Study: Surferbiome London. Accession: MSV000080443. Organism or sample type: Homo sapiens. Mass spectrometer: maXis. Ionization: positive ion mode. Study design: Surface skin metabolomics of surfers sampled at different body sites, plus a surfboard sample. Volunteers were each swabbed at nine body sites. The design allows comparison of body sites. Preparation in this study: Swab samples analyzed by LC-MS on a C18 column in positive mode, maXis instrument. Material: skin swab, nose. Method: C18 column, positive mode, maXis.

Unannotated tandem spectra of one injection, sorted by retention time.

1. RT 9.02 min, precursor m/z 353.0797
```
mass=95.0469;height=19
mass=100.0789;height=11
mass=133.0354;height=15
mass=151.0972;height=10
mass=196.9475;height=10
mass=204.1254;height=11
mass=209.1143;height=14
mass=225.1038;height=8
mass=226.8759;height=12
mass=249.1058;height=10
mass=257.1576;height=15
mass=270.0664;height=13
mass=270.1350;height=11
mass=292.2236;height=13
mass=297.1305;height=9
mass=298.1593;height=11
mass=299.2002;height=6
mass=308.0324;height=18
mass=326.3012;height=6
mass=335.2816;height=10
mass=335.3107;height=5
mass=337.2171;height=8
mass=351.1823;height=34
mass=351.2152;height=100
mass=351.3129;height=13
mass=353.0811;height=34
```

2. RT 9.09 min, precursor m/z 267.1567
```
mass=129.9897;height=11
mass=166.0879;height=16
mass=166.1238;height=20
mass=167.1117;height=10
mass=189.1317;height=10
mass=195.1133;height=15
mass=197.1176;height=5
mass=201.1174;height=21
mass=209.1314;height=12
mass=227.8558;height=9
mass=249.1526;height=7
mass=249.1904;height=17
mass=251.1616;height=23
mass=265.1689;height=16
mass=267.1549;height=100
```

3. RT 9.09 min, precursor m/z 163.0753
```
mass=90.0748;height=6
mass=105.0326;height=45
mass=106.0375;height=56
mass=107.0593;height=61
mass=140.0826;height=38
mass=163.0782;height=100
```

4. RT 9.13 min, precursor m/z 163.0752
```
mass=95.0606;height=42
mass=105.0319;height=66
mass=106.0295;height=32
mass=127.0200;height=46
mass=163.0791;height=100
```

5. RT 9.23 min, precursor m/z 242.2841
```
mass=99.1149;height=9
mass=137.0572;height=10
mass=144.9857;height=3
mass=175.0389;height=6
mass=176.0661;height=7
mass=184.8941;height=10
mass=195.9976;height=6
mass=200.1127;height=7
mass=203.0903;height=10
mass=207.1243;height=6
mass=223.1370;height=5
mass=242.2851;height=100
```

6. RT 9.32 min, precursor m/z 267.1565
```
mass=167.1015;height=11
mass=203.1354;height=13
mass=209.1315;height=19
mass=213.2392;height=10
mass=231.0990;height=12
mass=249.1718;height=13
mass=250.1547;height=17
mass=251.1302;height=10
mass=256.2625;height=11
mass=259.9960;height=11
mass=263.7403;height=5
mass=267.1575;height=100
```

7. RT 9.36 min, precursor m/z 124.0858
```
mass=94.9517;height=3
mass=106.0536;height=1
mass=107.0776;height=2
mass=108.0672;height=1
mass=111.0320;height=2
mass=112.9907;height=3
mass=124.0859;height=100
```

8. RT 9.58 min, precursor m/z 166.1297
```
mass=89.0781;height=10
mass=96.9451;height=7
mass=107.0781;height=20
mass=109.0206;height=6
mass=120.0980;height=7
mass=123.8316;height=8
mass=124.1095;height=100
mass=125.0934;height=7
mass=125.1060;height=9
mass=132.0929;height=6
mass=148.1139;height=8
mass=150.1968;height=6
mass=166.1295;height=70
```

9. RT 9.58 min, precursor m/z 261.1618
```
mass=80.9621;height=12
mass=90.9928;height=14
mass=106.9691;height=11
mass=125.1139;height=13
mass=126.0516;height=12
mass=149.1267;height=15
mass=160.8586;height=13
mass=173.1603;height=16
mass=174.1007;height=12
mass=178.1532;height=5
mass=188.1473;height=9
mass=191.1863;height=14
mass=196.1718;height=7
mass=207.1815;height=6
mass=209.1922;height=16
mass=218.1861;height=8
mass=227.2053;height=14
mass=243.1966;height=10
mass=261.1651;height=100
```

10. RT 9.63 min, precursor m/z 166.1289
```
mass=83.0715;height=13
mass=93.1137;height=6
mass=103.0979;height=13
mass=104.0286;height=10
mass=108.0594;height=11
mass=124.0837;height=7
mass=124.1097;height=98
mass=125.1034;height=21
mass=125.1094;height=8
mass=136.1238;height=14
mass=148.0069;height=8
mass=148.1163;height=17
mass=149.1191;height=9
mass=166.1286;height=100
```

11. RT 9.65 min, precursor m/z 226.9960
```
mass=90.9926;height=100
mass=91.0439;height=15
mass=109.1181;height=29
mass=110.1214;height=7
mass=115.9803;height=26
mass=123.1052;height=26
mass=126.8719;height=23
mass=135.1376;height=28
mass=136.0288;height=27
mass=140.1403;height=9
mass=143.1118;height=16
mass=144.0695;height=3
mass=149.0928;height=38
mass=151.1263;height=26
mass=156.1332;height=27
mass=158.9944;height=88
mass=159.9922;height=13
mass=173.1706;height=20
mass=191.1807;height=28
mass=209.1546;height=20
mass=209.1949;height=21
mass=209.9403;height=19
mass=211.1345;height=17
mass=225.1502;height=31
```

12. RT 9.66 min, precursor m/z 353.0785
```
mass=119.9995;height=15
mass=151.0968;height=14
mass=175.1303;height=16
mass=183.1407;height=11
mass=187.1084;height=11
mass=194.0205;height=12
mass=213.1140;height=13
mass=216.9149;height=14
mass=217.0906;height=11
mass=218.9234;height=21
mass=223.1748;height=12
mass=226.9509;height=13
mass=231.1923;height=13
mass=276.3016;height=13
mass=283.1551;height=20
mass=285.9803;height=12
mass=295.6958;height=17
mass=308.1712;height=14
mass=321.8987;height=11
mass=333.1944;height=15
mass=334.2914;height=13
mass=335.1861;height=14
mass=335.2334;height=13
mass=335.2844;height=11
mass=351.1386;height=28
mass=351.1649;height=21
mass=351.2121;height=100
mass=353.0800;height=85
```

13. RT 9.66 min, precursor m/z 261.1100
```
mass=78.0690;height=7
mass=83.0445;height=9
mass=90.9750;height=17
mass=121.9673;height=4
mass=127.1092;height=6
mass=135.0765;height=6
mass=158.9594;height=10
mass=165.0415;height=7
mass=165.9212;height=7
mass=184.8908;height=2
mass=185.1125;height=13
mass=203.0471;height=15
mass=207.1379;height=7
mass=217.1140;height=10
mass=218.1051;height=9
mass=225.1510;height=9
mass=227.1610;height=16
mass=227.2647;height=3
mass=232.0757;height=1
mass=243.2046;height=10
mass=247.9300;height=3
mass=258.0312;height=8
mass=258.2675;height=6
mass=259.1212;height=8
mass=261.1105;height=100
```

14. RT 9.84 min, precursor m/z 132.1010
```
mass=86.0957;height=59
mass=87.0941;height=21
mass=116.9145;height=2
mass=132.1017;height=100
```

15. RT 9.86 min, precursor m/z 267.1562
```
mass=131.0845;height=25
mass=147.1140;height=14
mass=185.1292;height=24
mass=191.1080;height=24
mass=198.8715;height=21
mass=207.1270;height=13
mass=208.1295;height=20
mass=209.1180;height=15
mass=218.0000;height=2
mass=222.1817;height=18
mass=224.1207;height=20
mass=232.1338;height=26
mass=249.1403;height=13
mass=265.1433;height=16
mass=267.1589;height=100
```

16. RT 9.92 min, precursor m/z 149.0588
```
mass=89.1226;height=18
mass=105.0307;height=72
mass=109.1155;height=11
mass=115.0966;height=22
mass=123.9644;height=23
mass=142.1130;height=28
mass=149.0591;height=100
```

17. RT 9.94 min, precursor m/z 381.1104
```
mass=89.0570;height=83
mass=105.0347;height=91
mass=106.9502;height=80
mass=178.8221;height=39
mass=184.8855;height=77
mass=185.0585;height=9
mass=195.1242;height=89
mass=241.1445;height=70
mass=243.9400;height=72
mass=244.9252;height=72
mass=281.0970;height=100
mass=284.1380;height=89
mass=313.9773;height=36
mass=333.2058;height=62
mass=344.8334;height=78
mass=363.3038;height=70
mass=363.3361;height=64
mass=364.1588;height=69
mass=367.0588;height=20
mass=377.0468;height=33
mass=379.1456;height=73
mass=379.2012;height=73
mass=379.2579;height=75
mass=381.1147;height=53
```

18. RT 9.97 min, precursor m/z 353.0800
```
mass=124.0798;height=8
mass=140.0003;height=5
mass=150.9066;height=7
mass=155.0345;height=5
mass=158.8371;height=7
mass=187.0952;height=5
mass=199.2305;height=8
mass=206.1269;height=6
mass=217.0852;height=6
mass=218.8961;height=7
mass=218.9872;height=7
mass=229.1090;height=7
mass=230.1402;height=43
mass=231.1467;height=9
mass=245.0345;height=5
mass=267.2579;height=5
mass=283.1877;height=7
mass=286.8961;height=6
mass=295.1635;height=5
mass=311.1838;height=9
mass=313.2034;height=5
mass=328.8340;height=9
mass=329.8441;height=7
mass=335.3107;height=10
mass=351.1271;height=6
mass=351.2162;height=12
mass=351.2533;height=5
mass=353.0801;height=100
```

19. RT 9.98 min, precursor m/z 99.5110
```
mass=87.0078;height=48
mass=88.0027;height=100
mass=88.0190;height=47
mass=89.0036;height=55
mass=90.9448;height=28
mass=96.0087;height=32
mass=97.0109;height=91
mass=97.0262;height=49
mass=98.0071;height=59
```
